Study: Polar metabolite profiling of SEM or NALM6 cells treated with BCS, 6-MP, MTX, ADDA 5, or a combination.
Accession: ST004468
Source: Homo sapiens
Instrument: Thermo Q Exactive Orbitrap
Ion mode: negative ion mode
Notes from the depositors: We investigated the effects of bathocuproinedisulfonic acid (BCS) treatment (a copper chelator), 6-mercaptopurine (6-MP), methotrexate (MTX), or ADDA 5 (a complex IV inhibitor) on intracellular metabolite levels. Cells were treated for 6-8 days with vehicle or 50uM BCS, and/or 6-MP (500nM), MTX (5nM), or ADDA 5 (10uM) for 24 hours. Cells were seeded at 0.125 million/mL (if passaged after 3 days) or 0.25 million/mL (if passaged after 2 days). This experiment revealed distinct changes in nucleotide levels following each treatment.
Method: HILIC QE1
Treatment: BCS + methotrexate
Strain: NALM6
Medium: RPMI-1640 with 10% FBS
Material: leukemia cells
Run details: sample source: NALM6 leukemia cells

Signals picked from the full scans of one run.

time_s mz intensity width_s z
432 380.986 4.6e5 5 -
432 378.037 4.5e5 10 -
432 319.031 4.5e5 5 -
432 279.036 4.4e5 6 -
432 293.052 4.4e5 6 -
432 375.999 4.4e5 6 -
432 301.038 4.3e5 4 -
432 359.024 4.0e5 5 1
432 311.063 3.9e5 5 -
432 91.728 3.9e5 6 -
432 289.021 3.8e5 5 -
432 297.006 3.7e5 13 -
432 409.044 3.7e5 19 -
432 332.032 3.6e5 14 -
438 99.009 5.3e6 6 -
438 71.014 4.4e6 5 -
438 158.994 2.0e6 13 -
438 133.014 1.7e6 6 -
438 190.036 1.2e6 14 -
438 355.052 3.4e5 5 -
440 178.975 7.4e5 13 -
440 168.984 4.9e5 11 -
443 391.034 3.8e6 9 1
443 319.048 1.0e6 23 1
443 390.037 9.7e5 16 -
443 222.992 6.7e5 5 -
443 170.010 4.1e5 6 -
445 292.073 4.4e6 6 1
445 231.062 2.4e6 6 1
445 402.118 1.3e6 13 -
445 152.989 6.1e5 6 -
445 269.880 4.7e5 10 -
445 137.036 4.7e5 6 -
445 91.727 4.6e5 10 -
445 423.090 3.8e5 6 1
445 276.988 3.8e5 5 -
445 226.018 3.7e5 5 -
445 200.998 3.6e5 6 -
446 242.080 5.7e6 6 1
446 323.063 1.0e6 5 -
446 231.051 9.9e5 7 -
446 210.983 8.2e5 10 -
446 291.073 7.9e5 5 -
446 506.982 6.7e5 7 1
446 318.052 3.9e5 8 -
446 422.144 3.9e5 8 1
446 321.081 3.5e5 8 -
448 226.997 6.8e6 3 1
448 214.997 5.4e6 6 -
448 341.975 2.9e6 4 1
448 383.048 2.4e6 7 -
448 216.994 1.9e6 6 -
448 309.047 1.4e6 4 -
448 371.047 8.8e5 3 -
448 226.013 8.1e5 4 -
448 307.031 8.1e5 4 -
448 72.993 5.8e5 6 -
448 123.062 5.7e5 8 -
448 198.985 4.9e5 5 -
448 325.042 4.7e5 5 -
448 355.052 4.4e5 5 -
448 319.032 3.9e5 5 -
448 244.023 3.8e5 5 -
451 201.052 4.0e6 13 -
451 338.079 3.5e6 8 -
451 340.078 1.7e6 8 1
451 323.063 9.2e5 4 -
451 286.003 4.6e5 3 -
453 226.997 6.1e6 4 -
453 145.009 4.5e6 5 -
453 291.036 2.9e6 4 -
453 311.063 2.7e6 8 -
453 228.994 1.7e6 3 -
453 130.023 1.5e6 14 -
453 92.928 6.7e5 8 -
453 357.068 3.5e5 14 -
456 226.997 7.1e6 3 -
456 228.994 2.1e6 3 1
456 226.013 5.6e5 3 -
457 144.007 6.2e6 6 -
459 183.007 2.7e6 18 -
459 366.971 1.3e6 15 -
459 85.004 9.4e5 13 -
459 152.996 9.3e5 10 -
459 185.004 7.6e5 27 -
459 136.033 6.8e5 15 -
459 153.031 4.1e5 18 -
462 197.808 6.6e6 6 -
462 195.811 5.4e6 6 -
462 331.073 5.3e6 5 1
462 338.079 4.6e6 3 -
462 94.981 4.1e6 11 -
462 208.986 4.1e6 8 -
462 353.054 4.0e6 3 1
462 364.058 4.0e6 3 -
462 245.031 3.7e6 5 -
462 563.949 3.5e6 4 1
462 337.042 3.4e6 3 -
462 255.993 3.3e6 4 1
462 98.967 3.3e6 6 -
462 343.043 3.3e6 4 1
462 199.805 3.2e6 6 -
462 139.985 3.1e6 8 -
462 337.059 3.1e6 3 1
462 160.842 3.0e6 6 -
462 215.033 3.0e6 10 -
462 307.048 2.9e6 3 1
462 391.034 2.8e6 3 1
462 145.020 2.8e6 5 -
462 435.079 2.8e6 11 1
462 291.036 2.7e6 3 -
462 162.839 2.5e6 6 -
462 335.044 2.5e6 3 1
462 111.009 2.3e6 13 -
462 89.025 2.3e6 10 -
462 346.057 2.3e6 4 1
462 117.019 2.0e6 10 -
462 309.064 2.0e6 3 1
462 133.014 1.9e6 6 -
462 190.036 1.9e6 13 -
462 320.063 1.9e6 5 1
462 402.014 1.8e6 3 1
462 106.996 1.8e6 6 -
462 291.073 1.8e6 5 -
462 439.091 1.7e6 3 1
462 209.031 1.7e6 6 -
462 85.030 1.7e6 6 -
462 179.020 1.7e6 6 -
462 130.981 1.7e6 6 -
462 383.065 1.6e6 3 1
462 123.999 1.6e6 11 -
462 335.063 1.6e6 11 -
462 210.983 1.6e6 8 -
462 335.017 1.5e6 9 1
462 383.048 1.5e6 4 -
462 540.055 1.5e6 15 1
462 145.022 1.5e6 6 -
462 379.034 1.4e6 3 -
462 247.046 1.4e6 8 -
462 125.024 1.4e6 8 -
462 192.023 1.4e6 6 -
462 132.868 1.4e6 6 -
462 122.025 1.3e6 13 -
462 277.057 1.3e6 5 1
462 261.062 1.3e6 5 -
462 226.013 1.3e6 4 -
462 363.038 1.3e6 3 1
462 203.020 1.2e6 10 -
462 141.020 1.2e6 6 -
462 703.997 1.2e6 6 1
462 698.080 1.2e6 6 1
462 170.009 1.2e6 10 -
462 263.041 1.1e6 4 -
462 112.988 1.1e6 8 -
462 206.031 1.1e6 6 -
462 249.062 1.1e6 3 -
462 130.015 1.1e6 13 -
462 212.003 1.1e6 6 -
462 323.063 1.1e6 4 -
462 229.977 1.1e6 3 -
462 217.030 1.0e6 10 -
462 249.026 1.0e6 3 -
462 235.046 9.9e5 4 -
462 333.028 9.8e5 4 1
462 158.994 9.6e5 8 -
462 562.954 9.5e5 3 -
462 215.056 9.4e5 6 -
462 184.992 9.3e5 10 -
462 302.052 9.2e5 4 1
462 465.070 9.2e5 3 -
462 259.985 9.2e5 5 -
462 80.965 9.0e5 10 -
462 341.975 8.9e5 3 -
462 276.988 8.8e5 3 -
462 305.052 8.5e5 3 -
462 287.042 8.5e5 5 -
462 166.015 8.5e5 15 -
462 283.988 8.5e5 3 -
462 181.992 8.4e5 6 -
462 352.058 8.3e5 3 -
462 191.037 8.1e5 10 -
462 351.038 8.1e5 4 -
462 126.020 8.1e5 15 -
462 266.089 8.1e5 5 -
462 134.865 7.9e5 6 -
462 419.065 7.9e5 4 -
462 123.009 7.6e5 13 -
462 142.015 7.5e5 15 -
462 334.077 7.5e5 5 1
462 88.040 7.4e5 10 -
462 193.036 7.4e5 6 -
462 426.938 7.4e5 5 -
462 506.982 7.3e5 3 -
462 345.028 7.3e5 4 -
462 336.064 7.3e5 4 -
462 275.042 7.2e5 4 -
462 130.051 7.2e5 15 -
462 233.067 7.2e5 4 -
462 143.035 7.1e5 8 -
462 276.073 7.1e5 5 -
462 484.020 7.1e5 3 1
462 137.007 7.0e5 5 -
462 349.999 6.7e5 3 -
462 306.052 6.7e5 3 -
462 217.036 6.7e5 6 -
462 377.054 6.7e5 3 -
462 231.051 6.7e5 3 -
462 201.041 6.6e5 6 -
462 141.031 6.5e5 11 -
462 334.047 6.5e5 3 -
462 216.993 6.3e5 8 -
462 155.035 6.2e5 10 -
462 151.051 6.1e5 13 -
462 269.015 6.0e5 3 -
462 167.005 6.0e5 6 -
462 248.973 6.0e5 3 -
462 165.048 5.9e5 5 -
462 361.023 5.8e5 3 -
462 144.003 5.7e5 10 -
462 83.025 5.7e5 15 -
462 138.015 5.7e5 6 -
462 169.062 5.5e5 6 -
462 339.996 5.4e5 3 -
462 576.032 5.4e5 6 -
462 72.993 5.4e5 10 -
462 162.041 5.4e5 10 -
462 292.068 5.3e5 11 -
462 168.984 5.3e5 15 -
462 222.999 5.2e5 8 -
462 409.045 5.2e5 4 -
462 171.030 5.2e5 11 -
462 438.095 5.1e5 3 -
462 137.025 5.1e5 13 -
462 325.042 5.0e5 4 -
462 172.025 5.0e5 15 -
462 293.177 5.0e5 10 -
462 319.032 5.0e5 3 -
462 382.068 5.0e5 4 -
462 272.089 5.0e5 6 -
462 230.067 5.0e5 3 -
462 350.976 4.9e5 5 -
462 185.987 4.9e5 15 -
462 124.988 4.9e5 11 -
462 321.047 4.9e5 4 -
462 325.998 4.8e5 4 -
462 367.069 4.8e5 3 -
462 229.036 4.7e5 4 -
462 102.020 4.6e5 13 -
462 251.078 4.6e5 5 -
462 407.084 4.6e5 4 -
462 380.064 4.5e5 4 -
462 171.007 4.5e5 10 -
462 271.058 4.5e5 4 -
462 377.073 4.4e5 11 -
462 274.057 4.4e5 4 -
462 357.068 4.3e5 4 -
462 110.991 4.3e5 15 -
462 308.068 4.2e5 3 -
462 303.037 4.2e5 4 -
462 260.993 4.2e5 5 -
462 160.025 4.1e5 10 -
462 159.030 4.0e5 8 -
462 305.033 4.0e5 3 -
462 133.041 3.9e5 8 -
462 152.035 3.8e5 15 -
462 228.009 3.8e5 4 -
462 362.042 3.8e5 5 -
462 171.041 3.8e5 8 -
462 289.057 3.8e5 4 -
462 202.036 3.7e5 13 -
462 118.999 3.7e5 13 -
462 262.057 3.7e5 8 -
462 130.999 3.7e5 6 -
462 232.047 3.6e5 3 -
462 469.101 3.6e5 4 -
462 118.015 3.6e5 15 -
462 184.025 3.6e5 10 -
462 184.979 3.6e5 11 -
462 444.007 3.6e5 4 -
462 451.092 3.5e5 4 -
462 407.065 3.5e5 5 -
462 244.023 3.5e5 4 -
462 378.037 3.5e5 7 -
464 137.036 9.8e5 15 -
464 152.989 9.4e5 13 -
464 200.998 5.5e5 15 -
464 109.041 5.4e5 19 -
464 100.041 5.1e5 13 -
464 154.981 4.8e5 13 -
464 129.031 4.7e5 18 -
464 183.013 4.6e5 15 -
464 283.265 4.3e5 9 -
464 144.031 4.2e5 15 -
464 169.008 3.7e5 13 -
464 134.048 3.5e5 11 -
467 125.036 4.8e5 10 -
467 121.041 3.9e5 16 -
469 127.051 4.7e6 6 -
469 257.982 4.2e6 10 1
469 146.065 2.5e6 14 -
469 217.047 2.4e6 8 -
469 349.059 1.5e6 3 1
469 662.104 1.1e6 11 1
469 505.003 4.1e5 11 1
469 199.036 4.0e5 5 -
469 348.063 3.8e5 6 -
469 166.999 3.7e5 8 -
469 246.034 3.5e5 6 -
470 144.007 2.6e6 8 -
470 73.017 2.2e6 6 -
473 317.033 5.0e5 11 -
474 101.024 6.7e6 5 -
474 94.981 5.3e6 6 -
474 169.014 4.6e6 6 -
474 226.997 1.8e6 3 -
474 85.030 1.2e6 5 -
474 209.031 1.2e6 5 -
474 80.965 1.0e6 5 -
474 281.471 4.7e5 5 2
475 375.038 6.3e6 5 1
475 175.033 5.8e6 5 -
475 300.040 5.0e6 6 1
475 257.982 4.6e6 5 1
475 306.986 4.4e6 5 -
475 245.031 2.9e6 5 -
475 151.004 2.6e6 5 -
475 374.042 2.4e6 6 -
475 119.035 1.9e6 6 -
475 393.049 1.4e6 6 -
475 322.022 1.2e6 14 -
475 138.986 9.5e5 6 -
475 271.004 9.3e5 6 -
475 231.062 6.9e5 4 -
475 255.233 6.9e5 5 -
475 136.041 6.8e5 8 -
475 266.089 5.7e5 5 -
475 389.034 5.5e5 6 -
475 189.004 4.8e5 8 -
475 98.025 4.6e5 26 -
475 449.075 4.4e5 8 1
475 275.014 4.4e5 4 -
475 291.975 4.1e5 6 -
475 121.030 4.0e5 5 -
475 456.025 3.8e5 14 -
475 392.053 3.8e5 6 -
475 390.049 3.5e5 4 -
477 283.265 3.5e5 8 -
478 144.007 4.2e6 6 -
478 73.017 2.9e6 6 -
483 300.040 6.1e6 5 -
483 365.037 1.4e6 5 -
483 570.998 8.8e5 5 -
483 167.989 6.4e5 6 -
483 379.053 6.0e5 11 -
483 369.057 5.8e5 5 -
483 339.057 5.5e5 5 -
483 226.997 5.1e5 5 -
483 265.021 3.6e5 5 -
483 302.036 3.6e5 5 -
485 99.009 6.9e6 6 -
485 101.025 6.7e6 6 -
485 174.963 5.6e6 5 -
485 94.981 5.3e6 5 -
485 116.007 5.1e6 6 -
485 175.011 4.1e6 5 -
485 71.014 3.3e6 5 -
485 119.035 3.3e6 5 -
485 209.031 2.4e6 5 -
485 83.014 1.6e6 6 -
485 163.025 1.4e6 6 -
485 157.015 1.0e6 5 -
485 130.015 9.6e5 5 -
485 210.983 9.3e5 18 -
485 229.977 8.2e5 5 -
485 197.003 8.1e5 5 -
485 259.985 7.9e5 5 -
485 214.985 7.3e5 5 -
485 128.007 6.3e5 5 -
485 109.041 4.5e5 8 -
485 259.977 4.4e5 5 -
485 272.089 4.4e5 5 -
485 229.959 4.2e5 5 -
485 341.074 4.1e5 5 -
485 137.036 3.8e5 6 -
490 234.992 1.2e6 5 -
490 91.727 5.8e5 13 -
490 124.988 5.7e5 21 -
490 533.060 4.8e5 4 -
490 291.008 4.7e5 5 -
490 113.996 4.7e5 10 -
490 229.036 4.2e5 5 -
490 260.993 3.9e5 6 -
490 287.041 3.7e5 5 -
491 253.002 1.4e6 5 -
491 112.988 6.9e6 6 -
491 261.073 5.7e6 4 1
491 358.047 5.6e6 5 -
491 607.939 5.4e6 5 1
491 306.986 5.3e6 4 1
491 257.982 4.0e6 4 1
